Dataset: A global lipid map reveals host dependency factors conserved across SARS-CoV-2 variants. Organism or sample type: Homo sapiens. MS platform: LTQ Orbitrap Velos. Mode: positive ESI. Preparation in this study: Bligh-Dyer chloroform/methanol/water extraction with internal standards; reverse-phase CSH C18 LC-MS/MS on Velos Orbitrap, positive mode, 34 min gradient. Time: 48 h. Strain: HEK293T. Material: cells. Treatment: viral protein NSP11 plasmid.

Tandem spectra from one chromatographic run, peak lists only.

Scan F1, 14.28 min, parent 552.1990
Peak m/z  rel_int %
102.0392  90
143.9708  98
157.9375  83
196.2496  83
205.0954  87
208.8879  88
227.1724  84
229.2357  87
264.7745  87
415.2883  97
449.9544  82
543.3744  100

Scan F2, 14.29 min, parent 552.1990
Peak m/z  rel_int %
133.0940  7
239.2070  36
268.2218  6
284.2939  9
290.0536  8
296.2216  14
297.3443  16
324.1650  7
338.3431  7
371.2123  35
379.3213  9
394.3477  7
401.3776  8
418.3867  7
420.3838  10
421.2516  7
470.0840  8
480.4073  6
490.5465  12
491.5697  10
492.6998  17
494.4333  19
508.3351  12
516.6272  10
517.3226  8
533.5646  13
534.4702  28
535.5621  100

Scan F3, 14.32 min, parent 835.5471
Peak m/z  rel_int %
120.9666  8
168.0274  24
225.2229  2
266.0048  100
272.2984  3
570.5497  31
592.5312  6

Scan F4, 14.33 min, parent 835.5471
Peak m/z  rel_int %
265.9130  100
570.5687  43
592.5222  5
690.5226  16
737.6802  12
798.6558  2

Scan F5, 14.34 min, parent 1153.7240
Peak m/z  rel_int %
259.1922  7
260.3077  7
415.0881  6
683.6619  9
690.3405  8
693.0176  6
744.4239  11
745.3502  18
746.5579  20
782.4099  6
799.7903  6
819.6163  7
825.4512  9
853.2137  8
855.3162  15
856.5398  10
877.4201  7
890.2338  6
894.6486  16
911.5721  9
962.3173  10
967.6042  8
968.4832  10
1093.5854  8
1094.4490  7
1109.5277  7
1123.9957  18
1153.7336  100

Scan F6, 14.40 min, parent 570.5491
Peak m/z  rel_int %
121.0674  5
135.0476  12
137.1213  5
149.0747  7
151.1824  3
163.0577  4
207.2253  7
212.2385  2
225.1535  35
254.3111  20
272.2973  100
328.3296  14
371.3419  3
496.5309  15
498.4047  2
552.5548  4
553.5377  10

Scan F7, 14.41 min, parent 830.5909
Peak m/z  rel_int %
385.2260  22
461.5316  14
505.4297  14
507.4084  11
523.6340  14
524.7686  17
558.9155  12
570.6395  37
571.6394  37
578.4204  18
587.5224  11
645.6772  53
689.6634  12
694.6869  16
706.5544  12
727.7519  25
743.6827  32
744.4611  13
748.3542  44
749.2305  29
771.5468  100
772.5648  75
773.6232  38
799.7627  26
807.1882  15
811.8877  14
812.6257  25
813.6483  64

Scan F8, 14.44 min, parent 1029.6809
Peak m/z  rel_int %
255.1495  23
693.7778  28
694.5603  17
695.5360  29
715.4326  17
717.5939  19
751.3627  50
765.4172  14
769.8445  14
791.6599  26
799.0824  15
830.8867  79
835.6083  34
841.8986  26
881.6832  21
889.8101  72
905.5406  21
913.7888  44
934.0995  15
937.1030  77
938.6007  22
946.2025  19
947.4525  22
961.2131  100
969.9142  39
971.6354  52
985.5085  28
993.3075  59

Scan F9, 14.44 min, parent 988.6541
Peak m/z  rel_int %
469.2749  35
525.2844  14
563.2861  5
581.2728  17
619.3582  3
632.7260  3
634.0180  16
635.1369  100
635.9226  2
637.5430  3
675.4380  3
689.0688  3
690.2764  19
691.2756  53
692.6225  2
693.4164  4
731.4670  4
745.7538  4
746.4459  2
747.2805  20
803.5413  3
903.5953  3
928.6219  3

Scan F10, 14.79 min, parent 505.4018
Peak m/z  rel_int %
135.0260  3
143.1581  5
145.0607  7
163.1897  5
167.9875  4
253.1547  6
285.2075  4
309.2726  3
311.3828  5
315.1427  5
329.3722  7
334.1790  9
337.2584  4
347.2683  3
387.7492  7
407.3690  6
411.3652  3
417.2786  6
418.0228  5
420.2204  5
429.1065  5
445.3223  12
452.5285  5
462.0099  5
484.2361  5
487.3519  44
488.4480  100
496.9358  10

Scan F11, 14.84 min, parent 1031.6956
Peak m/z  rel_int %
336.9953  16
403.3331  11
551.5645  10
561.4462  23
573.3547  12
638.5314  10
669.4933  29
683.7947  48
697.6261  15
707.7841  12
730.1519  16
739.3378  15
788.4175  19
797.4979  47
823.8279  28
835.6518  23
853.6196  33
890.6697  20
911.2522  23
913.6343  44
915.5466  23
946.8412  57
949.6814  51
971.5209  96
973.9055  35
995.7021  100
1000.1854  23
1013.7752  50

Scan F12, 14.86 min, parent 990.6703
Peak m/z  rel_int %
471.1700  40
527.2870  25
563.2232  9
583.3154  35
619.2880  7
633.9221  2
635.2343  12
636.5137  41
637.2564  100
639.3395  6
675.3712  7
691.5859  11
692.5812  36
693.2689  50
693.9195  4
695.3753  7
731.4362  9
746.7965  2
747.7798  4
749.0677  39
750.1219  3
804.6653  5
805.4376  5

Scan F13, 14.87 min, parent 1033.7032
Peak m/z  rel_int %
322.2166  19
351.1940  21
407.0616  31
467.0853  47
509.3287  33
583.4224  21
631.3294  100
665.1081  25
673.3695  39
705.2971  31
737.3073  41
778.8952  33
787.6800  24
801.6832  28
830.4089  20
844.6100  46
853.5544  24
879.5946  30
932.5641  45
944.3296  40
948.4006  42
950.3802  61
951.6231  95
971.5573  80
973.5639  31
990.0215  23
999.9759  36
1016.7866  55

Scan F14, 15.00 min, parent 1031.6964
Peak m/z  rel_int %
280.9999  21
335.2662  23
438.8161  39
614.4158  41
628.6765  32
641.3616  18
671.4537  19
674.2938  35
683.8148  31
693.5336  46
754.0898  19
804.1537  51
831.1089  29
879.4960  100
889.4789  35
894.4890  55
897.6684  22
903.8597  21
943.5531  19
947.2272  20
949.6038  55
963.6399  26
968.9022  39
971.3146  44
973.7172  50
993.4003  32
1011.8694  34
1013.9665  39

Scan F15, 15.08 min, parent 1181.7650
Peak m/z  rel_int %
367.2703  19
545.3240  73
563.0363  18
588.4203  35
618.0616  56
843.3909  24
858.0178  33
876.4323  49
879.5881  26
880.4694  29
895.6946  19
896.4913  40
903.5320  61
924.4860  50
956.5957  23
991.4807  70
1011.0899  41
1043.7042  44
1077.7542  50
1096.6886  46
1120.7808  21
1121.4983  76
1123.6096  37
1124.4177  27
1143.9401  67
1151.6178  23
1164.2262  34
1181.7716  100

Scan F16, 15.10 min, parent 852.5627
Peak m/z  rel_int %
184.0740  100
188.9125  5
222.2159  6
273.0917  5
286.9919  45
291.7090  5
302.1008  6
305.0026  8
324.1273  6
337.2848  5
411.3799  5
580.1852  5
673.3265  5
687.3861  6
695.0029  6
765.4548  7
768.5063  6
824.0392  5
831.2081  6

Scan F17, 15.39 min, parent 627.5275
Peak m/z  rel_int %
203.2131  3
204.1278  3
269.1901  6
270.1891  5
271.2809  2
339.2863  61
340.2888  100
341.3123  54
344.2874  3
394.3362  3
609.5327  3

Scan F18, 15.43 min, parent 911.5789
Peak m/z  rel_int %
233.1595  8
268.9542  13
295.1614  10
369.3283  30
581.3308  12
629.7067  12
645.4721  7
649.5637  42
650.6777  10
651.7031  100
654.2590  8
655.5850  18
739.5433  7
749.5381  13
768.6896  7
769.8257  15
770.9371  10
790.7573  7
791.6715  17
824.7991  23
826.0493  12
826.7659  66
829.6950  17
851.5441  14
853.5905  33
875.9419  8
893.6932  22
894.6331  14

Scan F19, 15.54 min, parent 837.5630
Peak m/z  rel_int %
184.1110  3
399.4167  2
481.3262  3
557.6087  3
598.3217  3
599.3569  4
628.7103  2
650.5875  5
651.5981  9
652.6450  100
653.3356  5
679.4547  4
696.5117  3
718.6047  3
727.5737  3
753.6158  3
755.4197  5
756.4085  3
777.6142  10
778.5894  7
779.8653  6
793.5763  2
801.5408  3
806.8896  2
815.0989  4
819.5700  4
820.7277  2
821.5519  10

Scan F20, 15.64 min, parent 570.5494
Peak m/z  rel_int %
121.0110  5
123.1022  6
135.1381  9
137.1423  5
149.1103  5
151.1949  4
153.1617  3
158.1747  3
172.1680  3
207.1790  4
225.1986  50
254.2982  21
272.2924  100
328.3454  10
346.4124  2
371.3214  2
496.6601  14
553.5300  4

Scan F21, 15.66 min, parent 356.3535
Peak m/z  rel_int %
88.1075  7
102.0512  2
191.1985  5
210.0057  5
212.0636  5
281.0892  3
294.2557  5
296.0253  3
311.3396  24
312.0363  5
322.3881  3
325.1080  4
337.2236  5
338.4064  100
339.3765  11
356.3503  60

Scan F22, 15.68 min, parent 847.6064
Peak m/z  rel_int %
441.3653  8
459.3474  100
483.3400  10
494.3721  8
505.4816  11
506.4000  14
507.4229  18
509.3570  43
510.3961  9
565.4628  14
576.4965  9
587.4481  18
595.1211  13
604.7034  14
648.8387  9
662.6796  57
746.5729  15
760.3152  12
761.7427  10
765.4418  9
787.9000  20
788.6765  21
789.4996  14
804.7479  12
812.6663  10
817.6056  9
828.9223  17
829.7212  13

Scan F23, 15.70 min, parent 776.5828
Peak m/z  rel_int %
184.0085  38
504.3408  46
521.4155  4
522.3482  100
593.5002  3
717.4445  11
758.5571  7

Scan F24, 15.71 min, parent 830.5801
Peak m/z  rel_int %
265.9750  6
463.2945  10
473.3373  6
517.2236  9
519.4238  7
524.6900  5
565.5701  9
570.6771  31
571.6353  15
645.6106  31
646.7074  6
663.8046  5
692.4101  12
698.5085  8
743.4896  100
744.4424  24
748.6420  9
749.8436  12
756.5342  5
763.6198  5
770.4789  9
771.6060  34
772.7316  13
787.6740  7
800.8595  6
811.6757  9
812.5878  31
813.5699  8

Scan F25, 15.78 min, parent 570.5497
Peak m/z  rel_int %
121.1436  4
123.0160  3
125.0557  3
135.0799  7
137.0432  6
149.1343  6
151.1734  3
153.0971  4
163.1490  4
172.2088  3
207.2073  4
225.1847  42
254.2742  20
272.2840  100
283.3341  2
328.2693  12
496.5569  10
514.4565  3

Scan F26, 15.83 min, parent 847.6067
Peak m/z  rel_int %
221.9477  12
283.0633  21
284.0288  7
285.0710  12
459.4172  12
491.2662  12
505.2363  15
506.3161  12
507.1837  7
508.6027  12
509.4509  19
572.6970  7
604.7294  11
626.7603  14
648.5674  18
662.7316  16
733.5382  6
735.3823  8
741.4293  10
746.7197  11
761.8367  7
785.7384  11
786.5017  8
787.7054  17
789.5638  100
828.7328  6
829.6177  23
830.7315  13

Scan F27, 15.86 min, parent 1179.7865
Peak m/z  rel_int %
286.9246  70
472.9965  52
499.1786  5
541.0305  9
592.1949  44
598.2205  42
639.8441  14
774.6799  67
809.3797  10
826.6886  75
859.7016  64
869.3617  13
871.5421  25
874.5688  80
876.7605  32
895.4233  15
915.5170  58
959.4447  100
987.4497  23
990.7718  48
1063.9927  18
1119.5134  84
1122.2499  52
1133.9613  32
1137.6566  27
1145.7966  34
1161.2358  21

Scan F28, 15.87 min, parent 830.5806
Peak m/z  rel_int %
184.1050  22
266.1275  23
433.4238  6
461.5097  4
474.4152  5
541.3693  5
551.3998  6
565.5938  16
570.6766  38
571.6737  10
588.5483  7
645.6512  9
647.6370  6
656.9238  4
679.6492  5
685.5629  4
695.9395  5
711.9788  4
738.6724  6
743.5494  100
744.6161  15
748.9146  11
757.4089  5
771.5413  31
772.6136  86
811.9155  19
812.6396  22
813.5375  11

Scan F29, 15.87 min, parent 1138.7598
Peak m/z  rel_int %
149.0601  4
163.1120  5
205.1235  7
219.1752  46
286.9920  7
415.1771  18
471.2408  11
527.2988  7
563.2299  100
619.2924  64
675.3555  77
711.2841  11
729.2957  11
731.4177  89
767.3387  6
787.4808  40
823.4081  6
843.5425  35
874.5435  12
879.4742  5
899.6039  7
943.8011  2

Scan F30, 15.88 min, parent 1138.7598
Peak m/z  rel_int %
563.2312  33
619.3120  40
675.3807  61
727.1437  6
728.0444  17
729.2065  100
731.4407  76
782.7622  3
783.3806  4
784.6118  58
785.3920  67
786.4387  3
787.5044  19
839.1000  7
840.9743  87
842.1481  4
843.5281  17
874.5507  3
895.7098  4
897.1592  33
899.5637  2
952.0644  2
953.3181  7

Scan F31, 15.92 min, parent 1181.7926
Peak m/z  rel_int %
308.9645  32
437.1935  32
463.2689  24
530.1934  42
534.8566  29
551.1683  16
571.6902  15
592.1912  19
611.6844  27
730.4211  22
793.7560  43
819.7058  100
831.5209  41
867.5475  26
874.7570  56
875.6801  42
876.7164  20
892.5807  18
921.7069  39
1024.8843  12
1052.6296  38
1094.6055  21
1098.3060  22
1122.7628  28
1137.4032  15
1149.4399  77
1151.3171  17
1162.8700  36

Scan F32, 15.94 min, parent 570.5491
Peak m/z  rel_int %
121.1550  5
123.1271  5
125.1430  3
131.1568  2
135.0387  11
137.0995  6
149.1129  9
151.1214  6
153.1358  3
209.2346  2
225.1902  52
253.3189  2
272.3150  100
328.3772  17
496.6898  15
514.7991  2
553.5667  3

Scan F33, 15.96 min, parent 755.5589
Peak m/z  rel_int %
95.0863  6
109.1022  3
127.9602  2
135.1181  4
184.0740  71
185.0777  10
225.2224  7
243.8519  2
272.2986  7
299.2580  8
346.3378  4
359.3334  5
379.2211  2
567.6207  2
570.5497  100
639.3431  3

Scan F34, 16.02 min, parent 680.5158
Peak m/z  rel_int %
184.0740  100
185.0776  28
186.0784  14

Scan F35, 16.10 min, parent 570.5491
Peak m/z  rel_int %
121.1236  5
123.1043  5
135.0451  10
137.1341  6
149.1207  8
163.1788  3
207.1623  4
225.1928  50
253.3043  2
254.2850  19
271.3183  6
272.3058  100
283.3077  2
328.3222  13
496.5298  14
514.6213  3

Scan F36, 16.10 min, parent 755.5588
Peak m/z  rel_int %
95.0859  3
184.0741  100
185.0776  15
225.2225  4
272.2969  4
299.2606  3
514.4642  4
570.5495  53
638.4564  6

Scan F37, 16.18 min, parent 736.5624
Peak m/z  rel_int %
183.9683  42
258.1326  2
311.3644  2
326.3634  2
378.2445  5
414.1784  3
423.4714  3
442.2944  3
464.2886  2
482.3792  3
488.4014  3
526.4389  3
539.5233  4
551.3910  5
564.5724  2
588.5320  2
595.4294  100
613.3889  6
677.5792  3
678.4913  26
705.5045  3
717.8742  3
718.5092  99
719.4617  27

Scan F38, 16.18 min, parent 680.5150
Peak m/z  rel_int %
184.0740  100
185.0777  28
186.0783  14

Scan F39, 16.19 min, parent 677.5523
Peak m/z  rel_int %
184.0740  100
185.0777  31
186.0784  13

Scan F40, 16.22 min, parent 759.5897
Peak m/z  rel_int %
184.1250  12
191.1147  4
221.9474  7
282.1818  10
340.7191  8
351.2686  4
398.2380  6
417.0226  3
429.1346  8
430.0568  16
431.1614  8
570.7473  8
572.7826  6
573.4741  4
574.5862  5
586.6198  3
587.6348  15
593.2698  10
618.4612  40
629.4387  3
635.6188  10
685.5557  11
699.7005  13
700.4554  47
701.4728  100
706.3249  10
716.4230  5
742.1221  6

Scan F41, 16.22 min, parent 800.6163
Peak m/z  rel_int %
120.9668  4
146.9824  58
147.8660  5
184.0741  33
297.7704  4
339.2033  4
339.2941  8
340.2932  4
341.2943  4
363.9210  4
423.1929  6
459.2496  14
460.2520  22
461.2569  20
462.2616  8
467.1843  4
470.2654  5
491.3990  4
546.2092  4
570.5522  8
595.4709  24
601.4478  4
616.4993  8
617.4543  100
712.4903  45
713.4942  46
741.4480  15
792.5273  4

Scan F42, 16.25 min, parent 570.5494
Peak m/z  rel_int %
121.1204  6
123.0513  5
125.1253  3
135.1414  13
137.1342  4
149.1128  5
153.1254  3
158.1475  4
207.2186  5
225.1656  54
254.2911  20
271.3224  6
272.2975  100
283.2780  2
496.5579  11

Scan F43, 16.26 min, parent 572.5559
Peak m/z  rel_int %
121.0242  8
122.0993  3
123.1495  9
124.0987  3
135.1762  16
136.0932  8
137.0561  7
149.1171  9
150.1896  6
151.1682  6
152.1281  4
153.1219  3
154.1510  5
159.1144  4
163.1982  4
164.1973  3
207.2206  7
208.2503  4
225.2372  53
226.2224  41
227.2607  9
254.2549  22
272.3182  99
273.3214  100
274.3121  23
330.3576  5
497.5708  14
498.5699  7

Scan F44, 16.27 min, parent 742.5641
Peak m/z  rel_int %
183.9727  100
310.2087  2
351.1819  2
559.4949  4
570.5311  9
601.4572  5
605.2688  3
606.5193  3
618.5455  23
665.6093  2
683.4764  57
684.4830  5
706.6078  2
724.5127  10
725.6037  4
742.5576  4

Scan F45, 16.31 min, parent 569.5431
Peak m/z  rel_int %
121.1203  5
123.0525  4
125.1420  2
134.9845  8
137.1420  4
143.1752  2
149.1460  5
151.1328  5
153.1391  3
157.1579  5
162.9447  2
207.1806  4
225.1886  37
253.2756  18
271.2936  100
327.3743  13
551.4575  4

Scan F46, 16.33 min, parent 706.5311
Peak m/z  rel_int %
184.0741  100
185.0777  30
186.0785  13

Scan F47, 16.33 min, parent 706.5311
Peak m/z  rel_int %
184.0544  100
185.0350  30
186.0431  12

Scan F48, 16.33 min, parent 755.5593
Peak m/z  rel_int %
109.1011  2
184.0740  100
185.0773  16
225.2219  4
272.2973  4
323.9947  2
346.3343  2
570.5494  41

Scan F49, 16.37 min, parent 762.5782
Peak m/z  rel_int %
124.9200  4
124.9760  5
184.0741  100
225.7554  5
297.2241  5
441.4247  5
453.2457  5

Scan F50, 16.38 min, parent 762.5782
Peak m/z  rel_int %
184.1420  41
185.0362  3
307.0744  3
450.4399  3
476.3904  15
522.4791  6
527.5962  5
550.3309  28
551.1450  3
563.6109  15
572.7306  3
575.6637  6
577.7137  44
584.0771  8
590.7175  5
620.9020  9
621.6910  100
654.4058  4
681.5480  4
703.5120  6
704.5986  51
706.2990  3
718.4311  3
719.5823  5
721.5236  4
733.1728  3
743.8710  5
744.6192  5

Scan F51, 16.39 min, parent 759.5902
Peak m/z  rel_int %
184.0472  27
281.0261  52
341.2415  10
415.1506  20
433.3083  45
447.2534  29
463.2752  10
489.0831  10
502.8320  15
504.3743  11
505.4199  9
574.5805  14
575.7347  18
576.5026  21
587.6190  15
618.5720  11
635.6415  11
699.6479  34
700.6495  100
701.3947  21
704.7768  29
705.6307  12
709.5979  9
716.4310  19
726.5367  24
741.6058  35
742.3882  14
751.1568  11
